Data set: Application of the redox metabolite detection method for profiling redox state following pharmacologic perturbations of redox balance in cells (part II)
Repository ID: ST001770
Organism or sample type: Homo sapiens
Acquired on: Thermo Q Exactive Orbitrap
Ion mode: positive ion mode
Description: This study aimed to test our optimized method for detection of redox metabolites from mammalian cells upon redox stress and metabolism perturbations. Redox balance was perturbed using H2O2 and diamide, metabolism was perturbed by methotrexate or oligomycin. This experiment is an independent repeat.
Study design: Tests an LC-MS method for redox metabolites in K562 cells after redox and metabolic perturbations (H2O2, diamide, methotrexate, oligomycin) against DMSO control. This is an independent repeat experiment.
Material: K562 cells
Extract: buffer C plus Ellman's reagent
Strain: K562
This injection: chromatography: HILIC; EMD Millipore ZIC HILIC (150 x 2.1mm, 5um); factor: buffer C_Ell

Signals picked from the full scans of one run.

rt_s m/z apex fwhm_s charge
428 664.460 7.9e4 15 -
428 400.243 7.6e4 65 -
428 98.984 6.2e4 20 -
430 152.047 9.4e5 165 -
430 217.118 7.2e5 26 -
430 245.149 4.8e5 13 -
430 213.059 3.6e5 15 -
430 270.144 3.0e5 15 -
430 228.232 2.1e5 146 -
430 335.032 1.8e5 11 -
430 178.122 1.7e5 26 -
430 257.124 1.6e5 11 -
430 307.113 1.4e5 24 -
430 270.217 1.2e5 46 -
430 176.091 1.2e5 17 -
430 225.084 1.0e5 11 -
430 97.991 8.9e4 41 -
432 327.157 1.1e6 19 -
432 116.103 1.0e6 9 -
432 116.062 7.3e5 9 -
432 786.162 7.2e5 15 1
432 354.201 4.8e5 17 -
432 116.079 4.6e5 13 -
432 116.082 3.9e5 17 -
432 352.060 3.5e5 15 -
432 162.997 3.0e5 39 -
432 158.154 2.5e5 233 -
432 536.165 2.4e5 231 -
432 297.079 2.4e5 15 -
432 236.998 2.1e5 39 -
432 146.092 1.9e5 11 -
432 234.982 1.9e5 52 -
432 220.093 1.8e5 15 -
432 152.082 1.8e5 9 -
432 294.053 1.6e5 48 -
432 499.207 1.6e5 9 -
432 154.026 1.5e5 17 -
432 123.091 1.3e5 54 -
432 462.146 1.3e5 106 -
432 215.138 1.2e5 15 -
432 298.096 1.1e5 35 -
435 231.133 9.0e5 13 -
435 368.165 7.6e5 11 1
435 116.059 5.4e5 6 -
435 384.143 5.2e5 9 -
435 121.081 4.1e5 13 -
435 75.075 3.9e5 15 -
435 102.128 3.8e5 143 -
435 154.044 2.8e5 139 -
435 310.106 2.4e5 9 -
435 161.096 2.3e5 74 -
435 409.268 1.8e5 22 -
435 501.388 1.7e5 15 -
435 208.169 1.5e5 117 -
435 534.378 1.3e5 9 -
435 159.117 1.2e5 76 -
435 156.987 1.2e5 30 -
435 442.069 1.2e5 9 -
435 71.062 8.8e4 9 -
437 116.077 7.7e5 15 -
437 170.096 6.2e5 17 -
437 117.076 5.8e5 13 -
437 160.096 5.5e5 15 -
437 116.058 5.2e5 13 -
437 116.085 4.9e5 13 -
437 115.900 3.7e5 13 -
437 116.206 3.3e5 9 -
437 253.115 2.5e5 13 -
437 143.081 1.6e5 37 -
437 330.007 1.3e5 9 -
437 758.566 1.1e5 24 -
439 158.092 9.3e5 15 -
439 116.104 7.3e5 11 -
439 211.105 6.0e5 13 -
439 116.039 5.9e5 9 -
439 192.074 2.9e5 28 -
439 273.107 2.5e5 9 -
439 194.117 2.4e5 214 -
439 144.102 2.4e5 11 -
439 328.161 2.0e5 15 -
439 255.008 2.0e5 85 -
439 378.138 2.0e5 15 -
439 227.079 1.8e5 11 -
439 597.110 1.8e5 13 -
439 151.096 1.6e5 69 -
439 448.085 1.5e5 46 -
439 101.107 1.4e5 13 -
439 81.017 1.4e5 15 -
439 235.169 1.1e5 76 -
439 703.571 9.5e4 22 -
441 575.129 6.7e5 17 1
441 331.001 3.4e5 237 -
441 191.164 1.9e5 126 -
441 248.016 1.7e5 52 -
441 352.972 1.7e5 17 -
441 203.223 1.6e5 54 -
441 762.589 1.4e5 20 -
441 166.086 1.2e5 20 -
441 219.195 8.3e4 9 -
443 394.940 2.1e5 13 -
443 170.100 1.9e5 11 -
443 122.096 1.8e5 80 -
443 371.150 1.7e5 11 -
443 381.179 1.6e5 13 -
443 328.010 1.2e5 69 -
443 252.997 1.2e5 69 -
443 130.142 1.1e5 52 -
443 248.076 1.0e5 17 -
443 298.096 1.0e5 15 -
443 154.134 9.3e4 24 -
443 222.042 5.6e4 9 -
445 285.057 4.7e5 19 -
445 121.065 4.1e5 13 -
445 171.090 3.7e5 15 -
445 182.089 3.2e5 17 -
445 126.102 3.0e5 13 -
445 142.095 2.6e5 15 -
445 118.065 2.6e5 15 -
445 219.097 2.4e5 13 -
445 372.958 2.4e5 13 -
445 245.065 1.9e5 22 -
445 344.133 1.9e5 13 -
445 137.059 1.8e5 15 -
445 310.150 1.5e5 11 -
445 385.218 1.5e5 15 -
445 455.169 1.4e5 19 -
445 532.383 1.4e5 20 -
445 210.196 1.3e5 65 -
445 301.031 1.3e5 15 -
445 125.071 1.2e5 74 -
445 97.991 1.1e5 65 -
445 182.146 1.0e5 13 -
445 488.356 1.0e5 9 -
445 734.566 1.0e5 13 -
445 174.019 1.0e5 11 -
445 145.170 9.6e4 63 -
445 127.061 9.3e4 15 -
445 157.133 9.1e4 13 -
445 129.064 8.6e4 9 -
445 188.175 8.5e4 15 -
445 209.153 6.7e4 11 -
447 250.050 8.6e5 28 -
447 174.084 7.3e5 15 -
447 226.044 7.1e5 17 1
447 263.075 6.8e5 22 1
447 145.099 5.8e5 17 -
447 75.100 3.5e5 115 -
447 183.078 3.2e5 17 -
447 171.074 2.7e5 15 -
447 175.057 2.6e5 15 -
447 277.088 2.6e5 15 -
447 191.105 2.6e5 13 -
447 122.081 2.1e5 13 -
447 308.133 2.1e5 16 -
447 91.054 1.8e5 15 -
447 340.267 1.7e5 67 -
447 236.072 1.5e5 24 -
447 220.036 1.4e5 17 -
447 184.180 1.3e5 15 -
447 198.076 1.3e5 13 -
447 107.049 1.3e5 13 -
447 215.222 1.2e5 22 -
447 127.076 1.1e5 13 -
447 160.042 1.1e5 13 -
447 84.044 1.1e5 26 -
447 205.085 1.0e5 52 -
447 444.149 9.1e4 11 -
447 149.117 8.6e4 9 -
447 212.105 8.4e4 9 -
447 244.165 8.2e4 17 -
447 288.202 8.0e4 22 -
447 374.062 8.0e4 35 -
447 95.049 7.8e4 9 -
450 182.091 2.9e5 11 -
450 134.081 1.4e5 13 -
450 260.196 9.8e4 17 -
450 130.086 7.8e4 15 -
450 226.025 6.6e4 15 -
450 252.048 6.5e4 11 -
450 706.534 6.2e4 11 -
452 172.120 2.9e5 17 -
452 610.182 1.1e5 48 -
452 428.274 1.1e5 65 -
452 158.096 1.0e5 58 -
452 133.061 9.3e4 11 -
452 128.070 9.2e4 17 -
452 446.069 7.4e4 11 -
452 733.553 7.3e4 17 -
452 227.175 7.2e4 15 -
452 290.268 6.8e4 13 -
452 283.174 6.2e4 9 -
452 170.117 5.7e4 9 -
452 150.026 5.3e4 11 -
454 131.162 1.5e5 115 -
454 113.107 1.3e5 67 -
454 83.060 9.8e4 24 -
454 203.183 8.4e4 15 -
454 399.249 7.6e4 15 -
454 285.199 7.0e4 17 -
454 150.998 6.2e4 9 -
